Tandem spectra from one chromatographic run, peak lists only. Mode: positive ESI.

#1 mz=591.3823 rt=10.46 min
> 70 %: m/z 591.3859
10–30 %: m/z 589.3878, 479.2696, 587.5001
≤ 10 %: m/z 184.8912, 388.8470, 503.2436, 439.9995, 307.8149, 456.8472, 235.1337, 139.1543, 213.0759, 323.3063, 424.2085, 555.3841, 378.8885, 252.8730, 406.2113, 209.9860, 362.9172, 457.8365, 524.8165, 207.1290, 494.9709, 405.2050, 123.0835, 285.1362

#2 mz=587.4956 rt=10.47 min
> 70 %: m/z 207.0988, 479.2616, 193.0491, 309.1273
30–70 %: m/z 585.2712, 485.3941, 236.0685, 587.4933, 484.4009, 520.3184, 544.7369, 417.8826, 149.0609, 553.8889, 585.3698, 439.2024, 563.4572, 475.7665, 494.4706, 280.1940, 181.0463, 208.1040, 235.1367, 386.8680, 199.1246, 269.1446, 383.2009, 523.3378

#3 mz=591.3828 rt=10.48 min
> 70 %: m/z 591.3873
≤ 10 %: m/z 479.2657, 481.2769, 456.8427, 184.8874, 167.0771, 226.9492, 535.3231, 589.3817, 588.5164, 421.2526, 207.1005, 175.0403, 307.1172, 252.8733, 118.0401, 504.2495, 249.1181, 386.9857, 589.5106, 303.1538, 198.0813, 480.2585, 420.2419, 584.8214, 147.0438, 185.8911, 486.8310

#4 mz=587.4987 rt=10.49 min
> 70 %: m/z 177.0879, 585.2838, 587.5070, 309.1960
30–70 %: m/z 193.1176, 196.0892, 194.1232, 250.1181, 485.3946, 69.9421, 153.0580, 185.0820, 583.9177, 278.1657, 311.2923, 474.2791, 410.3054, 441.3392, 252.8767, 285.1322, 207.0963, 272.8011, 281.1712, 226.9449, 235.0545, 465.8045, 584.3567, 175.0241

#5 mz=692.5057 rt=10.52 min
> 70 %: m/z 692.5146, 226.9509
30–70 %: m/z 690.4929, 689.5060
10–30 %: m/z 690.3873, 663.1511, 284.9755, 353.0746, 566.8771, 610.4925, 691.0013, 312.2697, 372.1476, 581.3934, 689.3140, 294.9458, 465.2297, 403.2132, 577.3665, 580.3899, 270.9833, 498.6539, 284.1496, 632.4429, 200.9603, 224.1028, 431.9137, 643.3031

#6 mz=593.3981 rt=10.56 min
> 70 %: m/z 593.4020
30–70 %: m/z 591.3863
10–30 %: m/z 456.8430, 213.0780, 149.0597, 481.2725, 306.1759, 388.8455, 252.8750, 367.1363, 421.2640
≤ 10 %: m/z 503.2321, 195.0637, 479.2648, 590.4156, 167.0711, 305.1737, 252.9049, 407.2589, 551.6100, 180.0972, 591.3268, 311.0708, 389.8503, 174.0432, 122.0676, 150.0617, 177.0440

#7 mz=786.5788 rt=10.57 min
> 70 %: m/z 729.5294, 226.9503, 279.0847, 786.5814, 677.4270
30–70 %: m/z 678.4337, 420.8824, 784.5762, 235.0928, 280.0883, 730.5224, 236.1051, 297.0942, 207.0982, 675.4641, 722.2815, 446.7255, 514.8784
10–30 %: m/z 261.0780, 354.1584, 783.0859, 243.9461, 353.1599, 544.3234, 718.7662, 538.9227, 618.4117, 253.8649

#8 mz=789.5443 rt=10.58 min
> 70 %: m/z 789.5482
10–30 %: m/z 729.5223, 279.0836, 786.5828, 226.9509, 677.4151
≤ 10 %: m/z 617.3973, 506.2820, 207.1010, 261.0794, 787.5718, 430.9183, 235.0970, 618.4124, 786.0500, 674.4591, 297.0956, 281.0928, 251.0936, 305.1783, 158.9643, 678.4225, 505.2949, 217.0841, 749.5192, 515.8863, 161.0953, 243.1698

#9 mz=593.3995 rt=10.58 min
> 70 %: m/z 593.4022
30–70 %: m/z 591.3842
10–30 %: m/z 213.0730, 149.0589, 481.2693, 421.2561, 309.1315
≤ 10 %: m/z 185.8910, 479.2635, 388.8434, 184.8883, 480.2559, 534.3836, 214.0752, 362.9326, 123.9484, 531.3998, 294.9488, 423.2255, 322.2052, 407.8859, 367.2031, 535.3344, 193.0499, 283.2608, 423.1879, 329.2527, 457.3297

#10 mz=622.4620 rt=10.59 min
> 70 %: m/z 622.4653
≤ 10 %: m/z 311.3015, 561.3005, 619.4125, 583.4846, 511.8277, 556.7642, 226.9499, 154.9251, 232.1464, 390.3561, 416.8704, 562.2581, 609.4928, 620.3654, 507.3618, 312.3008, 322.3767, 217.0822, 340.3515, 620.9455, 416.9842, 420.8891, 540.8792, 257.1865, 620.4398, 156.0767, 158.9658

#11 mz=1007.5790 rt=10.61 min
> 70 %: m/z 939.5944
30–70 %: m/z 940.5983
10–30 %: m/z 941.6077, 1007.5859, 942.6025
≤ 10 %: m/z 1004.7050, 1005.6573, 938.6000, 180.8648, 848.2600, 1003.6926, 371.2148, 943.6052, 223.0372, 1004.6602, 362.9441, 939.4575, 940.4529, 362.9138, 634.8878, 500.7711, 323.1621, 265.9610, 317.2090, 538.3690, 940.3952, 368.0733, 918.5577

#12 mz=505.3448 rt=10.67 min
> 70 %: m/z 505.3507
30–70 %: m/z 226.9558, 487.2654, 184.8798, 502.3676, 313.2836, 323.0746, 503.4701, 253.8783, 487.7721
10–30 %: m/z 82.9704, 393.2328, 292.0647, 419.9490, 438.1531, 284.2969, 343.7135, 460.1740, 195.0986, 320.8740, 489.7698, 503.4120, 503.8274, 416.2213, 499.1461, 426.9441, 371.2078, 340.3566

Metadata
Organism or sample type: Cyanobacteria
Acquired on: maXis
Preparation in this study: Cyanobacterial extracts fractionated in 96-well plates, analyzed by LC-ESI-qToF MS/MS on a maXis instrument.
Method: LC-ESI-qToF MS/MS, maXis
Title: Cyanobacteria
Repository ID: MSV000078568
